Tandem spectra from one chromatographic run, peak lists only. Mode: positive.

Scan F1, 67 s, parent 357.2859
69.0703,2% | 96.0811,15% | 113.1076,5% | 114.0915,96% | 115.0951,4% | 131.1179,32% | 209.1649,22% | 226.1912,8% | 227.1753,100% | 228.1788,8% | 244.2018,57% | 245.2056,5% | 322.2485,12% | 339.2753,14% | 340.2590,31% | 341.2629,5% | 357.2859,50%

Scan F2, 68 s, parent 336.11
145.0259,13% | 146.0293,10% | 147.0303,1% | 168.1092,1% | 174.0526,5% | 185.0418,8% | 186.0456,2% | 336.1051,100%

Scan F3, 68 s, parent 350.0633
98.9756,66% | 158.9962,13% | 159.0224,9% | 187.0189,9% | 199.0181,8% | 205.0291,46% | 211.0168,9% | 219.0170,40% | 223.0393,60% | 234.9897,14% | 237.0291,25% | 247.0398,100% | 248.0433,9% | 265.0499,8% | 283.0392,23% | 289.0462,20% | 301.0497,14% | 331.0600,11%

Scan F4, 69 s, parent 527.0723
123.0441,31% | 169.9656,11% | 185.9608,5% | 187.9766,9% | 199.9771,5% | 209.9615,5% | 215.9705,11% | 216.9787,5% | 233.9819,5% | 234.9893,16% | 271.9980,4% | 275.9924,100% | 276.9990,21% | 289.0012,8% | 290.0078,7% | 339.0150,5% | 349.0240,5% | 378.0240,11%

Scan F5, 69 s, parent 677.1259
123.0441,27% | 132.0445,10% | 174.9688,8% | 186.9692,8% | 194.9737,9% | 198.9687,6% | 212.9847,6% | 216.9791,18% | 234.9896,85% | 236.9839,18% | 248.9839,13% | 275.9925,44% | 276.9992,26% | 278.9951,7% | 339.0158,100% | 340.0197,8% | 366.0272,6% | 379.0316,6%

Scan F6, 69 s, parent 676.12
123.0442,33% | 132.0446,17% | 169.9664,8% | 186.9686,7% | 194.9735,8% | 215.9711,11% | 216.9794,13% | 234.9898,73% | 235.9756,9% | 236.9840,13% | 248.9843,11% | 275.9926,72% | 276.9998,24% | 278.9946,7% | 288.9992,7% | 339.0161,100% | 366.0272,9% | 378.0244,12%

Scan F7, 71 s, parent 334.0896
53.9931,4% | 70.9470,5% | 121.0197,4% | 145.0258,61% | 172.0372,7% | 185.0415,37% | 334.0895,100%

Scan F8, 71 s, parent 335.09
123.0441,13% | 134.9656,2% | 145.0258,100% | 146.0294,11% | 172.0373,12% | 185.0421,60% | 186.0458,9% | 203.0553,2% | 238.1844,2% | 335.0922,29%

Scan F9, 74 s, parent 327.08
89.0602,6% | 132.0544,16% | 173.0212,1% | 174.0286,58% | 175.0363,21% | 176.0442,13% | 177.0524,6% | 299.0882,1% | 327.0834,100%

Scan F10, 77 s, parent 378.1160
51.5601,6% | 65.7670,13% | 65.7702,11% | 72.3302,6% | 81.3691,6% | 93.2146,5% | 146.6528,6% | 166.4520,6% | 174.8501,6% | 260.8441,6% | 378.1152,100%

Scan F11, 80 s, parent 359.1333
53.0391,4% | 69.0340,10% | 81.0339,11% | 81.0707,2% | 85.0287,21% | 97.0287,10% | 99.0438,2% | 109.0286,31% | 109.0646,3% | 119.0491,12% | 127.0391,24% | 137.0596,36% | 152.0704,8% | 155.0700,100% | 156.0733,4% | 169.0724,2% | 187.0610,3% | 299.9015,2%

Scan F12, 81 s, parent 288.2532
62.0607,13% | 69.0705,8% | 85.0651,4% | 102.0916,100% | 103.0950,3% | 121.0285,2% | 123.1170,3% | 128.1072,5% | 146.1175,2% | 184.1695,4% | 202.1800,23% | 288.2531,38%

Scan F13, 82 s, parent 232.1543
55.0549,4% | 69.0704,3% | 83.0496,2% | 96.0810,5% | 101.0599,5% | 114.0915,100% | 115.0753,4% | 115.0950,4% | 132.1018,18% | 214.1435,27% | 215.1467,3%

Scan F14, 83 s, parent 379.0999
64.0045,34% | 64.0082,23% | 79.0959,4% | 147.0437,5% | 230.0794,4% | 265.8588,4% | 379.0986,100%

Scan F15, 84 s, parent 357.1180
53.0392,8% | 69.0341,21% | 79.0547,10% | 81.0340,20% | 85.0288,36% | 97.0288,13% | 99.0444,4% | 107.0494,58% | 109.0286,43% | 114.0918,4% | 127.0390,31% | 135.0439,32% | 145.0495,3% | 152.0705,9% | 153.0545,100% | 154.0584,8% | 187.0599,12% | 227.1747,3%

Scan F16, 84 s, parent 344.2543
89.0601,5% | 96.0811,6% | 114.0915,100% | 115.0946,3% | 131.1179,18% | 133.0863,2% | 214.1440,4% | 227.1752,35% | 228.1591,13% | 228.1789,2% | 244.2018,14% | 326.2436,16% | 327.2262,12%

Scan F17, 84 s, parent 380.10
75.8975,11% | 222.7978,14% | 380.1029,100%

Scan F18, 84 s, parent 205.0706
53.0392,2% | 57.0341,8% | 61.0113,2% | 61.0291,10% | 69.0341,61% | 71.0497,6% | 73.0291,2% | 81.0340,41% | 84.9603,10% | 85.0289,100% | 97.0289,28% | 99.0443,10% | 103.0394,5% | 109.0287,28% | 127.0391,27% | 180.9842,2% | 187.0598,2%

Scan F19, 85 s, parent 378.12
80.0135,4% | 342.8941,5% | 378.1149,100%

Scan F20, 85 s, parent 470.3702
96.0811,20% | 113.1076,8% | 114.0915,100% | 131.1180,18% | 209.1648,49% | 226.1912,18% | 227.1752,89% | 228.1594,12% | 244.2018,53% | 322.2487,36% | 339.2748,10% | 340.2590,46% | 341.2604,6% | 357.2859,58% | 358.2896,7% | 452.3593,19% | 453.3437,29% | 470.3699,58%

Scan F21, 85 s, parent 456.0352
85.0290,5% | 118.0415,100% | 119.0495,7% | 135.0439,16% | 144.9586,19% | 149.9609,5% | 174.9691,6% | 186.9686,8% | 187.9775,6% | 199.9771,7% | 215.9716,6% | 231.9815,18% | 233.9975,10% | 249.9918,17% | 265.9867,7% | 268.0028,7% | 277.9871,8% | 278.9940,10%

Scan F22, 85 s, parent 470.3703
96.0811,23% | 114.0915,100% | 131.1178,16% | 209.1648,39% | 226.1913,18% | 227.1752,76% | 228.1787,13% | 244.2017,41% | 322.2485,26% | 339.2757,11% | 340.2578,34% | 341.2643,11% | 357.2859,39% | 358.2886,12% | 452.3597,16% | 453.3458,22% | 454.3454,10% | 470.3698,34%

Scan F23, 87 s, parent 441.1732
79.0219,2% | 168.0901,3% | 181.1063,3% | 185.0419,4% | 201.0360,4% | 203.0523,3% | 204.0748,11% | 279.1192,5% | 341.0485,3% | 441.1723,100%

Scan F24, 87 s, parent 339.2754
69.0703,2% | 96.0810,9% | 113.1075,3% | 114.0915,27% | 115.0954,1% | 131.1181,2% | 209.1648,6% | 210.1120,1% | 226.1908,3% | 227.1753,13% | 322.2480,1% | 339.2753,100%

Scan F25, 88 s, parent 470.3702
64.0793,42% | 96.0810,15% | 114.0914,100% | 131.1180,15% | 209.1646,46% | 226.1913,14% | 227.1750,81% | 228.1586,16% | 244.2014,39% | 322.2484,33% | 339.2744,6% | 340.2588,37% | 357.2855,46% | 358.2887,12% | 435.3322,6% | 452.3583,16% | 453.3431,26% | 470.3712,51%

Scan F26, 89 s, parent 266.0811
165.0697,25% | 183.0798,18% | 190.0649,20% | 191.0721,9% | 192.0806,26% | 197.0597,9% | 202.0647,24% | 208.0755,38% | 210.0911,31% | 211.0757,13% | 220.0753,94% | 221.0787,13% | 236.0704,66% | 237.0752,12% | 238.0855,20% | 248.0702,100% | 249.0743,12% | 266.0804,33%

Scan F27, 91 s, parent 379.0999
53.9315,6% | 59.0254,4% | 61.0111,4% | 62.9320,5% | 76.0097,5% | 124.0394,10% | 185.0423,10% | 193.8903,6% | 348.9623,5% | 379.0983,100%

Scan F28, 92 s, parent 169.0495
61.0113,6% | 65.0392,4% | 79.0216,6% | 81.0338,6% | 93.0340,9% | 109.0286,31% | 111.0442,16% | 114.0915,3% | 125.0599,7% | 126.0311,19% | 134.9196,12% | 141.0545,100% | 142.0577,5% | 150.9510,4% | 152.9299,4% | 154.0253,4% | 155.0338,3% | 169.0494,40%

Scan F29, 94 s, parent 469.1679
63.9775,59% | 73.9731,3% | 112.0134,6% | 113.0210,7% | 114.0918,15% | 125.1353,4% | 178.8471,4% | 185.0422,28% | 201.0366,7% | 211.7770,4% | 232.0704,100% | 233.0748,16% | 244.2009,5% | 259.0789,8% | 275.0870,14% | 438.1507,16% | 439.1563,5% | 469.1624,43%

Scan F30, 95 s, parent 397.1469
59.0809,3% | 65.0138,19% | 114.0913,3% | 191.8584,3% | 397.1462,100%

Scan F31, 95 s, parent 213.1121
88.0761,8% | 98.0603,2% | 103.0545,3% | 105.0701,4% | 107.0493,52% | 108.0526,2% | 114.0914,9% | 131.0492,2% | 135.0803,18% | 145.0759,3% | 163.0752,27% | 164.0789,2% | 167.0701,100% | 168.0740,8% | 180.0774,4% | 195.1012,10%

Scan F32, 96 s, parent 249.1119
129.0698,28% | 131.0853,38% | 143.0852,8% | 157.0649,20% | 159.0804,71% | 161.0956,24% | 170.0723,6% | 170.9138,7% | 171.0802,24% | 187.0754,56% | 188.0800,8% | 188.9248,34% | 189.0908,33% | 204.0782,39% | 216.0782,20% | 226.9544,15% | 231.1012,26% | 249.1117,100%

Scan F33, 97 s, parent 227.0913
55.0184,5% | 65.0111,5% | 73.0289,44% | 85.0652,3% | 114.0916,8% | 123.0439,8% | 140.0467,44% | 149.0965,3% | 155.0700,37% | 166.0075,4% | 167.0037,6% | 167.0701,4% | 179.0701,3% | 181.0493,100% | 181.0851,5% | 182.0523,8% | 209.0808,14%

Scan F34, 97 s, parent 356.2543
64.0807,2% | 85.0652,10% | 96.0811,7% | 113.0598,9% | 113.1076,2% | 114.0915,100% | 115.0949,3% | 131.1179,11% | 152.0704,4% | 190.1224,4% | 207.1494,3% | 208.1330,20% | 226.1915,3% | 227.1751,12% | 244.2018,5%

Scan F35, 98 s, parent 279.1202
57.0705,5% | 61.0113,23% | 62.0189,5% | 75.8805,5% | 149.0231,100% | 149.1317,5% | 184.8625,5% | 204.0757,8% | 219.0281,5% | 219.0571,8% | 279.1206,83%

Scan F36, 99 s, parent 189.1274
69.0340,6% | 105.0701,7% | 119.0855,17% | 131.0854,5% | 133.1011,6% | 143.0856,6% | 144.9470,7% | 145.1011,17% | 147.0802,9% | 147.1166,23% | 156.0932,36% | 157.0965,4% | 159.1167,17% | 161.1318,4% | 171.1166,80% | 172.1198,7% | 174.1038,8% | 189.1272,100%

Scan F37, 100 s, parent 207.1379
81.0704,16% | 85.0288,60% | 95.0859,100% | 105.0699,48% | 107.0858,40% | 109.0648,15% | 119.0856,69% | 121.1012,45% | 123.0804,90% | 123.1169,30% | 145.1013,31% | 147.0803,33% | 147.1165,80% | 149.0958,67% | 161.1322,39% | 184.9691,63% | 189.1274,74% | 207.1377,87%

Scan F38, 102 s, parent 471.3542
96.0810,26% | 114.0914,100% | 132.1017,15% | 209.1647,50% | 226.1912,12% | 227.1753,54% | 228.1589,88% | 228.1789,5% | 245.1860,52% | 322.2482,38% | 340.2596,33% | 341.2407,48% | 342.2446,6% | 358.2697,56% | 359.2727,8% | 453.3441,39% | 454.3311,19% | 471.3547,58%

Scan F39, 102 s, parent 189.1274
61.0110,5% | 79.0216,11% | 95.0858,4% | 105.0701,5% | 119.0857,15% | 133.0645,4% | 133.1009,5% | 143.0856,4% | 144.9471,20% | 145.1011,17% | 147.0804,6% | 147.1167,23% | 156.0930,29% | 159.1167,15% | 171.1168,72% | 172.1197,4% | 174.1040,10% | 189.1273,100%

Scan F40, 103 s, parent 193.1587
55.0548,20% | 61.0112,12% | 63.9663,22% | 69.0704,18% | 81.0703,34% | 83.0496,100% | 88.9526,11% | 93.0704,15% | 95.0859,23% | 107.0858,12% | 109.1013,28% | 116.9297,11% | 119.0856,16% | 133.1012,20% | 135.1167,17% | 137.0959,21% | 175.1481,23% | 193.1587,38%

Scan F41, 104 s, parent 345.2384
96.0810,6% | 101.0602,3% | 114.0915,100% | 115.0754,4% | 115.0949,4% | 132.1018,16% | 137.0597,5% | 227.1751,8% | 228.1591,56% | 229.1630,3% | 245.1855,15% | 327.2271,22%

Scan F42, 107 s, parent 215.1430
81.0703,10% | 95.0857,13% | 105.0700,7% | 109.1012,8% | 119.0856,10% | 131.0855,21% | 145.1009,34% | 155.1062,7% | 159.0795,13% | 159.1175,20% | 161.0959,77% | 171.1168,53% | 172.1238,8% | 173.0956,30% | 173.1321,58% | 187.1479,60% | 197.1317,35% | 215.1428,100%

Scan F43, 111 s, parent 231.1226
55.0186,3% | 55.0550,12% | 57.0342,15% | 69.0705,16% | 79.0547,3% | 83.0860,100% | 84.0894,4% | 93.0703,5% | 95.0859,5% | 97.0652,2% | 111.0806,40% | 121.0650,4% | 129.0907,5% | 139.0750,6% | 157.0859,19% | 175.0963,20% | 231.1216,5%

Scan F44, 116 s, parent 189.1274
79.0217,9% | 95.0859,3% | 105.0703,5% | 119.0856,17% | 131.0853,4% | 133.1012,11% | 143.0854,8% | 144.9473,11% | 145.1007,19% | 147.0805,15% | 147.1166,25% | 156.0933,26% | 159.1169,11% | 161.0961,4% | 171.1166,71% | 172.1198,3% | 174.1039,8% | 189.1273,100%

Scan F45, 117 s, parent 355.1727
62.0811,4% | 63.9979,40% | 64.0017,29% | 75.0383,5% | 78.9487,4% | 100.8937,4% | 114.0914,10% | 138.0361,6% | 222.8405,5% | 278.1901,4% | 308.9001,6% | 327.2025,5% | 355.1724,100%

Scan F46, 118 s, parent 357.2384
69.0703,2% | 85.0652,23% | 96.0811,10% | 112.0756,2% | 113.0598,18% | 113.1074,2% | 114.0915,100% | 115.0754,2% | 115.0947,3% | 132.1018,10% | 166.1225,2% | 190.1222,6% | 207.1493,3% | 208.1330,18% | 227.1755,8% | 228.1591,22% | 229.1633,2% | 245.1857,7%

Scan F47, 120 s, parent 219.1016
129.0698,12% | 131.0854,29% | 134.9560,13% | 141.0699,15% | 150.9510,15% | 152.9665,8% | 157.0107,7% | 157.0645,16% | 159.0802,30% | 169.0643,14% | 174.0674,41% | 175.0749,11% | 186.0671,12% | 189.0908,100% | 190.0943,11% | 192.9622,16% | 201.0909,41% | 219.1013,40%

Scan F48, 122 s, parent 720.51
84.0673,1% | 87.1209,1% | 285.1008,1% | 356.3322,1% | 362.2414,1% | 380.2531,1% | 475.3261,2% | 493.3388,1% | 606.4254,1% | 720.5071,100%

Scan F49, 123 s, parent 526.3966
96.0810,2% | 114.0915,100% | 115.0951,4% | 131.1178,4% | 209.1651,8% | 226.1910,5% | 227.1752,21% | 228.1593,17% | 244.2031,7% | 339.2746,6% | 340.2562,7% | 341.2412,9% | 357.2857,6%

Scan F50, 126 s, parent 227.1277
63.9841,4% | 95.0493,2% | 114.0915,3% | 147.0804,2% | 151.0749,3% | 162.0674,4% | 163.0748,3% | 166.0623,10% | 168.0782,8% | 177.0911,4% | 178.0987,40% | 179.0703,4% | 179.1040,6% | 181.0858,100% | 182.0891,9% | 194.0936,21% | 195.0976,2% | 209.1170,17%

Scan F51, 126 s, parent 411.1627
114.0915,65% | 228.1602,14% | 249.1494,4% | 396.1416,6% | 411.1605,100%

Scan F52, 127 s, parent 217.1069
55.0549,9% | 83.0495,18% | 83.0859,3% | 85.0651,5% | 87.0444,5% | 89.0237,4% | 89.0601,9% | 101.0599,15% | 111.0442,63% | 112.0477,3% | 127.0753,7% | 129.0546,12% | 155.0700,100% | 156.0734,8% | 157.0107,8% | 173.0807,41% | 174.0842,3% | 217.1067,22%

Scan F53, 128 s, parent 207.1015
63.9943,3% | 133.0648,3% | 147.0804,3% | 151.0752,5% | 161.0596,10% | 163.0754,2% | 175.0755,6% | 176.0831,100% | 177.0548,3% | 177.0882,11% | 179.1065,2% | 184.9691,4% | 192.0780,8% | 207.1015,28%

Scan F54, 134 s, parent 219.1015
129.0699,13% | 131.0854,26% | 141.0697,15% | 157.0646,18% | 158.0726,6% | 159.0804,28% | 169.0645,12% | 170.0723,4% | 174.0674,44% | 175.0750,12% | 186.0674,12% | 189.0908,100% | 190.0941,10% | 191.1063,6% | 192.9618,3% | 201.0908,40% | 202.0944,3% | 219.1013,43%

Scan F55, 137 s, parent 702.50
64.9563,1% | 702.4969,100%

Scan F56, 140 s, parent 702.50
65.4194,2% | 702.4965,100%

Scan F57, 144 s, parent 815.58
64.0185,6% | 623.3360,1% | 708.7565,1% | 815.5804,100%

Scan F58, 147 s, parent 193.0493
61.0113,2% | 63.9546,2% | 63.9575,1% | 81.0702,1% | 105.0701,1% | 133.0647,1% | 161.0598,1% | 163.0391,1% | 165.0546,1% | 191.0337,29% | 193.0495,100%

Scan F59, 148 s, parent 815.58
230.2734,1% | 462.4296,1% | 815.5802,100%

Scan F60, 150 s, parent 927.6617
927.6611,100%

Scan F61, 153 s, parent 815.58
440.7742,1% | 659.4738,1% | 704.6274,1% | 815.5801,100%

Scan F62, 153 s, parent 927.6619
927.6608,100%

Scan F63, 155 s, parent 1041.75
1040.7451,83% | 1041.7474,100%

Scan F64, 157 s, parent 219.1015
129.0700,13% | 131.0855,29% | 134.9563,7% | 141.0699,15% | 150.9508,8% | 157.0647,17% | 158.0732,6% | 159.0803,31% | 159.1167,9% | 169.0642,11% | 170.0719,6% | 174.0672,42% | 175.0744,10% | 186.0675,9% | 189.0907,100% | 190.0946,8% | 201.0908,34% | 219.1013,40%

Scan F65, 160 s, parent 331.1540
91.0546,15% | 114.0915,18% | 119.0493,15% | 129.0696,16% | 137.0596,88% | 149.0593,19% | 151.0752,100% | 157.0648,14% | 163.0746,27% | 189.0909,30% | 195.0811,24% | 221.0963,14% | 223.0749,15% | 227.1064,56% | 253.0858,25% | 253.1214,23% | 255.1006,40% | 285.1113,19%

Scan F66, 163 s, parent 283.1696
89.0606,6% | 95.0860,9% | 114.0916,8% | 121.1014,8% | 131.0494,39% | 157.0645,20% | 171.0807,26% | 183.0804,8% | 185.0968,9% | 195.0805,13% | 197.0963,100% | 198.0995,5% | 209.0964,16% | 213.0912,39% | 223.1119,12% | 227.1072,10% | 265.1594,15% | 283.1719,25%

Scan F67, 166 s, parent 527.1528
52.0402,3% | 60.9925,3% | 80.0192,3% | 83.9360,3% | 110.9479,3% | 114.0916,16% | 125.0597,3% | 217.0458,24% | 219.0616,6% | 231.0618,24% | 287.0534,4% | 301.0674,6% | 302.0754,100% | 303.0814,5% | 452.3586,3%

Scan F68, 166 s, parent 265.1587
55.0547,5% | 83.0857,8% | 95.0854,11% | 157.0641,14% | 169.0641,5% | 171.0797,5% | 181.0648,5% | 183.0795,11% | 195.0801,100% | 196.0839,10% | 197.0956,5% | 201.1266,7% | 209.0957,60% | 219.1372,14% | 222.1030,5% | 223.1112,25% | 247.1313,10% | 265.1604,26%

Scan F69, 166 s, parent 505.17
114.0916,37% | 137.0593,21% | 157.0491,6% | 165.0547,30% | 166.0616,6% | 177.0545,8% | 180.0781,19% | 181.0493,78% | 191.0693,6% | 207.0652,9% | 208.0725,72% | 209.0768,7% | 221.0789,5% | 226.0826,6% | 233.0798,7% | 247.0591,8% | 251.0909,100% | 279.0853,61%

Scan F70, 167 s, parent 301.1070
62.0190,2% | 95.0131,2% | 103.0542,9% | 111.0440,5% | 114.0913,2% | 131.0490,100% | 132.0525,5% | 137.0230,10% | 147.0802,5% | 155.0336,28% | 161.0230,6% | 179.0340,7% | 197.0445,2% | 199.0748,5% | 241.0854,17%

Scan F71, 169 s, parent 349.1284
107.0493,3% | 114.0912,16% | 135.0441,2% | 163.0383,10% | 167.0699,100% | 168.0732,7% | 181.0493,37% | 182.0529,4%

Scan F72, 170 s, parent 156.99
53.9397,7% | 72.9377,3% | 74.9379,18% | 78.9974,10% | 92.9483,7% | 97.0078,29% | 106.9920,62% | 110.0713,5% | 113.9637,4% | 114.9664,3% | 115.9640,66% | 125.0024,100% | 126.9552,9% | 133.9498,5% | 133.9745,14% | 142.0776,2% | 144.9654,4% | 151.9603,3%

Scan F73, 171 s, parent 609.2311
106.0927,5% | 114.0914,38% | 199.0673,6% | 381.1304,10% | 382.1373,26% | 383.1436,9% | 394.1386,28% | 397.1259,27% | 412.1487,100% | 413.1544,21% | 609.2273,12%

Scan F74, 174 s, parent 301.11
62.0190,4% | 63.9894,34% | 91.0545,3% | 103.0543,3% | 107.0493,3% | 109.1009,3% | 114.0910,4% | 131.0490,100% | 132.0523,3% | 135.0437,5% | 137.0229,10% | 151.0388,12% | 155.0336,23% | 161.0228,16% | 179.0335,12% | 197.0444,9% | 199.0734,4% | 241.0863,10%

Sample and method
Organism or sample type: Euphorbiaceae
Instrument: Q-Exactive Plus
Preparation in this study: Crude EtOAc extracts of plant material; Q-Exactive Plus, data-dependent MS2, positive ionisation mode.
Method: Q-Exactive Plus, ddMS2, positive mode
Extract: ethyl acetate
Material: plant crude extract
Setting: New Caledonia
Dataset: New Caledonian Euphorbiaceae part1
Keywords: euphorbiaceae, new-caledonia
